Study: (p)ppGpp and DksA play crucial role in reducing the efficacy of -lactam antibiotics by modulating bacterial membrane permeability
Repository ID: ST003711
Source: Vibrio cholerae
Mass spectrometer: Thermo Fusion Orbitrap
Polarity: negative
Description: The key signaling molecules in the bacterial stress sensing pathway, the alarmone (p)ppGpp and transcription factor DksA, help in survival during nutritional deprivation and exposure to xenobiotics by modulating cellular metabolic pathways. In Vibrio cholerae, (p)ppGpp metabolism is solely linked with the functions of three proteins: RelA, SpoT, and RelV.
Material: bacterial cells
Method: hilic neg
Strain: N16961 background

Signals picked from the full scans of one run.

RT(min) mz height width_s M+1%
1.50 320.0737 1.4e4 11 -
1.50 300.8693 1.2e4 9 -
1.50 257.0781 1.2e4 11 -
1.50 119.9074 8.8e3 9 -
1.50 282.8090 7.1e3 7 -
1.50 268.7933 6.8e3 7 -
1.50 391.0212 6.7e3 35 -
1.50 333.0981 6.6e3 12 -
1.50 190.8611 6.4e3 7 -
1.53 96.9696 4.1e4 18 -
1.53 119.9468 2.0e4 11 -
1.53 114.9339 1.7e4 18 -
1.53 154.8686 1.7e4 9 -
1.53 690.3807 1.6e4 7 -
1.53 241.0831 1.5e4 14 -
1.53 157.8625 1.5e4 11 -
1.53 98.9667 1.5e4 18 -
1.53 261.8926 1.5e4 7 -
1.53 135.9024 1.3e4 11 -
1.53 688.3836 1.2e4 11 -
1.53 213.8799 1.1e4 14 -
1.53 990.1066 1.1e4 7 -
1.53 182.0459 1.1e4 16 -
1.53 612.4538 1.1e4 7 -
1.53 118.9268 1.0e4 16 -
1.53 160.9356 6.0e3 12 -
1.53 177.9031 5.1e3 9 -
1.56 318.7202 4.8e4 7 -
1.56 336.6915 4.6e4 9 -
1.56 332.0592 4.5e4 18 -
1.56 484.5567 4.4e4 9 -
1.56 117.9285 4.0e4 20 -
1.56 556.4921 3.8e4 9 -
1.56 410.6242 3.3e4 7 -
1.56 314.7260 3.0e4 7 -
1.56 390.6554 2.8e4 7 -
1.56 466.5853 2.7e4 9 -
1.56 201.8020 2.7e4 7 -
1.56 240.7933 2.6e4 7 -
1.56 242.7904 2.6e4 9 -
1.56 558.4894 2.5e4 9 -
1.56 554.4948 2.3e4 9 -
1.56 540.5181 2.3e4 9 -
1.56 706.3549 2.2e4 7 -
1.56 404.6325 2.2e4 11 -
1.56 392.6528 2.2e4 7 -
1.56 464.5879 2.0e4 7 -
1.56 630.4247 2.0e4 9 -
1.56 486.5541 1.9e4 11 -
1.56 542.5156 1.9e4 9 -
1.56 468.5826 1.9e4 9 -
1.56 262.7590 1.8e4 12 -
1.56 560.4866 1.7e4 9 -
1.56 614.4510 1.7e4 7 -
1.56 632.4217 1.7e4 9 -
1.56 320.7174 1.6e4 11 -
1.56 538.5211 1.5e4 11 -
1.56 338.6889 1.5e4 7 -
1.56 244.7875 1.4e4 11 -
1.56 412.6216 1.4e4 7 -
1.56 616.4483 1.4e4 7 -
1.56 704.3574 1.4e4 11 -
1.56 708.3519 1.3e4 11 -
1.56 191.1077 1.3e4 43 -
1.56 231.0446 1.2e4 23 -
1.56 628.4276 1.2e4 7 -
1.56 156.8658 1.2e4 11 -
1.56 702.3600 9.5e3 7 -
1.56 301.1042 6.9e3 12 -
1.56 660.9578 6.5e3 16 -
1.56 166.8331 6.3e3 12 -
1.56 380.8894 6.0e3 18 -
1.56 136.8630 5.8e3 21 -
1.59 222.9681 3.8e4 14 -
1.59 166.8348 3.8e4 11 -
1.59 186.8285 3.0e4 12 -
1.59 300.1931 3.0e4 14 -
1.59 166.8365 3.0e4 11 -
1.59 164.8378 2.9e4 11 -
1.59 166.9836 2.6e4 23 -
1.59 330.2037 2.1e4 14 -
1.59 99.0086 2.1e4 28 -
1.59 144.9233 2.1e4 20 -
1.59 334.0562 2.0e4 20 -
1.59 336.1698 1.8e4 14 -
1.59 195.9059 1.7e4 7 -
1.59 170.9968 1.6e4 14 -
1.59 161.8422 1.5e4 9 -
1.59 158.8466 1.5e4 16 -
1.59 720.4911 1.5e4 23 -
1.59 168.8319 1.4e4 11 -
1.59 168.8575 1.4e4 11 -
1.59 166.8605 1.3e4 11 -
1.59 268.0829 1.3e4 9 -
1.59 138.8899 1.1e4 9 -
1.59 159.8450 1.0e4 9 -
1.59 116.9207 9.9e3 14 -
1.59 335.0767 9.0e3 12 -
1.59 192.0336 8.9e3 7 -
1.59 157.0141 8.2e3 7 -
1.59 681.4275 7.5e3 9 -
1.59 215.0232 7.1e3 11 -
1.59 248.9734 7.0e3 14 -
1.59 646.4540 6.6e3 18 -
1.59 717.4714 6.1e3 16 -
1.59 188.0564 5.5e3 14 -
1.59 700.4866 5.2e3 11 -
1.59 340.2247 4.8e3 9 -
1.62 208.9347 3.2e4 9 -
1.62 100.9335 2.4e4 18 -
1.62 130.8891 2.4e4 25 -
1.62 161.0091 2.4e4 20 -
1.62 210.9316 1.4e4 11 -
1.62 202.9605 1.4e4 16 -
1.62 221.9706 1.2e4 11 -
1.62 135.9708 1.1e4 25 -
1.62 132.9233 1.1e4 16 -
1.62 181.0506 1.1e4 20 -
1.62 160.8436 1.0e4 16 -
1.62 148.8637 9.6e3 14 -
1.62 671.4661 8.8e3 20 -
1.62 237.8349 8.7e3 7 -
1.62 173.0042 7.1e3 21 -
1.62 643.4349 6.6e3 12 -
1.62 320.0657 6.5e3 9 -
1.65 112.8969 4.1e4 37 -
1.65 146.8666 3.5e4 12 -
1.65 144.8696 2.9e4 34 -
1.65 128.8920 2.3e4 18 -
1.65 242.9854 1.1e4 43 -
1.65 326.1879 9.4e3 14 -
1.65 132.8862 8.8e3 12 -
1.65 114.8940 8.6e3 9 -
1.65 338.1669 7.4e3 7 -
1.65 348.9252 4.9e3 11 -
1.68 159.9391 1.3e4 21 -
1.68 230.1593 1.1e4 20 -
1.68 858.9360 7.3e3 9 -
1.68 156.9445 6.4e3 7 -
1.68 248.1738 5.7e3 21 -
1.68 286.1774 5.3e3 9 -
1.71 950.7436 1.3e4 11 -
1.71 392.3303 7.6e3 11 -
1.71 986.9915 7.4e3 12 -
1.74 366.2500 2.4e4 30 -
1.74 364.2991 2.2e4 16 -
1.74 112.0169 2.2e4 20 -
1.74 845.6490 1.8e4 25 -
1.74 700.3124 1.2e4 25 -
1.74 312.1723 1.2e4 20 -
1.74 846.4748 7.2e3 12 -
1.74 849.4697 5.8e3 9 -
1.76 146.9966 4.1e4 20 -
1.76 93.0456 8.2e3 14 -
1.76 507.2987 7.9e3 11 -
1.76 504.6360 7.3e3 11 -
1.79 336.2677 3.0e4 23 22
1.79 842.9858 2.0e4 25 -
1.79 412.2190 2.0e4 30 -
1.79 148.9936 1.4e4 20 -
1.79 844.2367 1.1e4 25 -
1.79 699.6469 9.8e3 9 -
1.79 985.6603 8.3e3 12 -
1.79 396.2784 7.0e3 14 -
1.82 108.9195 2.1e4 12 -
1.82 844.3171 1.7e4 27 -
1.82 872.0111 1.5e4 20 -
1.82 161.9051 1.4e4 27 -
1.82 163.9021 1.4e4 27 -
1.82 214.9085 1.2e4 28 -
1.82 949.2459 1.1e4 12 -
1.82 505.3014 1.1e4 18 -
1.82 344.2131 1.0e4 11 -
1.82 695.0005 9.7e3 12 -
1.82 947.2536 7.1e3 18 -
1.82 338.9491 7.1e3 11 -
1.85 978.0178 1.9e4 18 -
1.85 701.6442 1.5e4 21 -
1.85 218.9409 1.5e4 20 -
1.85 942.5157 1.5e4 18 -
1.85 702.9754 1.3e4 25 -
1.85 784.0041 9.9e3 11 -
1.85 944.7624 9.0e3 14 117
1.85 473.4544 5.9e3 14 -
1.88 873.3423 2.4e4 16 -
1.88 658.0004 1.9e4 18 -
1.88 821.0051 1.5e4 12 -
1.88 926.3460 1.4e4 16 -
1.88 700.9784 1.1e4 23 -
1.88 110.9167 1.1e4 14 -
1.88 426.9885 9.7e3 14 -
1.88 704.3071 9.1e3 12 -
1.91 498.3252 3.5e4 14 -
1.91 367.2437 3.2e4 30 24
1.91 497.6595 3.0e4 16 -
1.91 982.6777 2.1e4 18 -
1.91 678.9967 2.0e4 14 -
1.91 872.6766 1.9e4 20 -
1.91 445.3218 1.8e4 11 -
1.91 842.7384 1.8e4 11 85
1.91 702.3100 1.7e4 25 -
1.91 730.6686 1.6e4 20 -
1.91 675.6682 1.6e4 16 -
1.91 216.9055 1.5e4 28 -
1.91 764.6731 1.4e4 14 -
1.91 445.9875 1.3e4 18 -
1.91 462.3237 1.3e4 11 -
1.91 491.4881 1.2e4 12 -
1.91 803.3366 1.2e4 16 -
1.91 836.3421 1.1e4 14 -
1.91 661.9944 1.1e4 16 -
1.91 643.6607 9.5e3 12 -
1.91 988.3225 9.3e3 20 -
1.91 639.6664 9.0e3 16 -
1.91 428.3197 8.8e3 14 -
1.91 683.9762 8.6e3 11 -
1.94 499.6564 4.6e4 12 -
1.94 74.9400 4.6e4 20 -
1.94 330.4815 4.5e4 11 -
1.94 460.9926 4.4e4 14 49
1.94 407.9894 4.3e4 11 -
1.94 303.9798 4.3e4 14 -
1.94 328.4845 4.3e4 14 -
1.94 94.9903 4.2e4 20 -
1.94 301.9827 4.2e4 16 -
1.94 356.9830 4.1e4 14 -
1.94 106.9226 3.6e4 16 -
1.94 108.9196 3.6e4 9 -
1.94 979.3492 3.6e4 14 -
1.94 696.6646 3.4e4 16 -
1.94 127.9433 3.4e4 16 -
1.94 248.9795 3.2e4 16 -
1.94 981.3462 3.1e4 14 25
1.94 354.9860 3.1e4 16 -
1.94 327.4859 3.1e4 11 -
1.94 515.9926 3.1e4 16 39
1.94 411.9835 3.0e4 16 -
1.94 500.3222 2.9e4 16 -
1.94 96.9874 2.9e4 16 -
1.94 785.0036 2.7e4 12 -
1.94 250.9766 2.7e4 11 -
1.94 783.0064 2.7e4 18 -
1.94 410.9849 2.6e4 11 -
1.94 659.9976 2.6e4 16 -
1.94 355.9846 2.6e4 12 -
1.94 658.6664 2.6e4 14 -
1.94 677.0000 2.5e4 16 -
1.94 982.0125 2.5e4 12 -
1.94 331.4801 2.4e4 12 -
1.94 677.6655 2.4e4 18 -
1.94 480.6574 2.3e4 16 -
1.94 765.3381 2.2e4 16 -
1.94 802.0056 2.2e4 11 -
1.94 641.6640 2.2e4 12 -
1.94 678.3311 2.2e4 16 -
1.94 299.9857 2.2e4 11 -
1.94 496.9938 2.2e4 14 -
1.94 435.4893 2.2e4 12 -
1.94 834.6787 2.2e4 16 104
1.94 246.9825 2.1e4 16 -
1.94 408.9878 2.1e4 14 -
1.94 489.4912 2.1e4 14 -
1.94 490.4898 2.1e4 14 -
1.94 463.6554 2.1e4 16 108
1.94 766.0038 2.0e4 12 -
1.94 383.4848 2.0e4 16 -
1.94 552.6600 2.0e4 14 -
1.94 640.9986 2.0e4 12 -
1.94 500.9880 1.9e4 14 -
1.94 436.4880 1.9e4 18 -
1.94 835.5109 1.9e4 20 -
1.94 276.4797 1.9e4 9 -
1.94 302.9813 1.9e4 11 -
1.94 199.9703 1.9e4 14 -
1.94 551.3285 1.8e4 18 -
1.94 358.9801 1.8e4 12 -
1.94 382.4864 1.8e4 16 -
1.94 357.9817 1.8e4 11 -
1.94 942.0156 1.8e4 14 -
1.94 786.3341 1.8e4 12 -
1.94 874.0079 1.8e4 16 -
1.94 927.0121 1.8e4 16 -
1.94 481.9887 1.7e4 16 -
1.94 802.6710 1.7e4 12 -
1.94 91.9666 1.6e4 14 -
1.94 427.6541 1.6e4 11 -
1.94 488.4929 1.6e4 14 -
1.94 479.9917 1.6e4 12 -
1.94 640.3334 1.6e4 11 -
1.94 697.9958 1.6e4 18 -
1.94 925.6804 1.5e4 18 -
1.94 437.4866 1.5e4 14 -
1.94 516.6583 1.5e4 18 81
1.94 479.3260 1.5e4 12 -
1.94 466.9837 1.5e4 16 -
1.94 275.4812 1.5e4 12 -
1.94 305.9770 1.4e4 12 -
1.94 587.9956 1.4e4 12 -
1.94 842.0010 1.4e4 16 -
1.94 443.9901 1.4e4 16 -
1.94 550.6625 1.4e4 11 -
1.94 482.6544 1.4e4 18 -
1.94 381.4876 1.4e4 11 -
1.94 800.6741 1.4e4 16 -
1.94 384.4833 1.3e4 16 -
1.94 332.4786 1.3e4 9 -
1.94 977.3515 1.3e4 14 -
1.94 657.3346 1.3e4 16 -
1.94 446.6532 1.3e4 14 -
1.94 838.3395 1.3e4 16 -
1.94 986.3242 1.2e4 21 -
1.94 787.0003 1.2e4 12 -
1.94 841.3357 1.2e4 20 -
1.94 927.6761 1.2e4 12 -
1.94 146.9669 1.2e4 11 -
1.94 679.6621 1.1e4 16 -
1.94 438.4849 1.1e4 14 -
1.94 434.4907 1.0e4 14 -
1.94 218.9026 1.0e4 27 -
1.94 506.6328 1.0e4 21 -
1.94 768.6669 1.0e4 21 -
1.94 876.0050 1.0e4 11 -
1.94 300.9842 9.4e3 18 -
1.94 703.6410 9.1e3 25 -
1.94 948.7458 9.0e3 21 -
1.94 877.7594 9.0e3 18 -
1.94 728.6712 9.0e3 18 -
1.94 505.9674 8.5e3 20 -
1.94 483.3203 7.9e3 12 -
1.94 951.7415 7.5e3 21 -
1.94 291.2099 6.9e3 9 -
1.97 693.3361 4.4e4 16 -
1.97 838.5059 4.3e4 16 148
1.97 837.5073 4.2e4 16 -
1.97 836.5090 3.7e4 20 159
1.97 980.6808 3.2e4 18 -
1.97 943.0147 3.1e4 16 80
1.97 980.0150 3.0e4 18 -
1.97 783.6727 2.9e4 14 -
1.97 659.3321 2.6e4 12 -
1.97 978.6838 2.6e4 18 -
1.97 82.9718 2.5e4 18 -
1.97 730.0026 2.5e4 14 -
1.97 784.3382 2.5e4 16 -
1.97 766.6697 2.5e4 16 -
1.97 692.6706 2.4e4 16 -
1.97 551.9946 2.4e4 12 -
1.97 839.5046 2.2e4 18 68
1.97 660.6635 2.2e4 14 -
1.97 767.3356 2.2e4 16 -
1.97 840.6693 2.1e4 16 -
1.97 731.3349 2.1e4 18 -
1.97 676.3343 2.1e4 18 -
1.97 801.3398 2.0e4 18 -
1.97 875.3400 2.0e4 11 -
1.97 444.6561 2.0e4 11 -
1.97 843.6516 2.0e4 27 -
1.97 553.3256 1.9e4 12 -
1.97 785.6690 1.9e4 18 -
1.97 481.3230 1.9e4 14 -
1.97 642.3294 1.7e4 12 -
1.97 782.3406 1.6e4 16 -
1.97 874.6734 1.6e4 21 -
1.97 731.9999 1.6e4 20 -
1.97 768.0011 1.6e4 11 -
1.97 834.0131 1.6e4 14 66
1.97 661.3290 1.4e4 16 -
1.97 837.2576 1.4e4 20 120
1.97 729.3378 1.3e4 12 -
1.97 842.3198 1.3e4 23 -
1.97 642.9950 1.3e4 11 -
1.97 987.6567 1.2e4 21 -
1.97 931.2617 1.2e4 16 -
1.97 976.6859 1.2e4 12 -
1.97 220.9379 1.1e4 21 -
1.97 891.5095 1.1e4 16 -
1.97 930.2642 1.1e4 14 -
1.97 949.7440 1.1e4 21 127
1.97 846.9794 1.1e4 25 -
1.97 890.0110 1.0e4 11 -
1.97 946.2595 1.0e4 14 -
1.97 928.3429 8.7e3 21 -
2.00 843.2389 1.6e4 21 94
2.00 988.9881 1.4e4 20 -
2.00 846.3145 1.4e4 23 -
2.03 158.0822 1.4e4 21 -
2.03 129.0192 1.4e4 12 -
2.03 173.0819 1.3e4 20 -
2.03 144.0301 9.5e3 7 -
2.03 148.8636 9.0e3 7 -
2.06 115.0399 3.5e4 41 -
2.06 112.0402 2.5e4 11 -
2.06 116.0351 2.4e4 23 -
2.06 142.0508 1.7e4 28 -
2.06 216.0514 1.2e4 7 -
2.06 185.1547 1.1e4 43 -
2.06 144.0665 1.0e4 21 -
2.06 138.8899 9.5e3 12 -
2.06 114.8941 8.3e3 18 -
2.06 720.4910 8.1e3 12 -
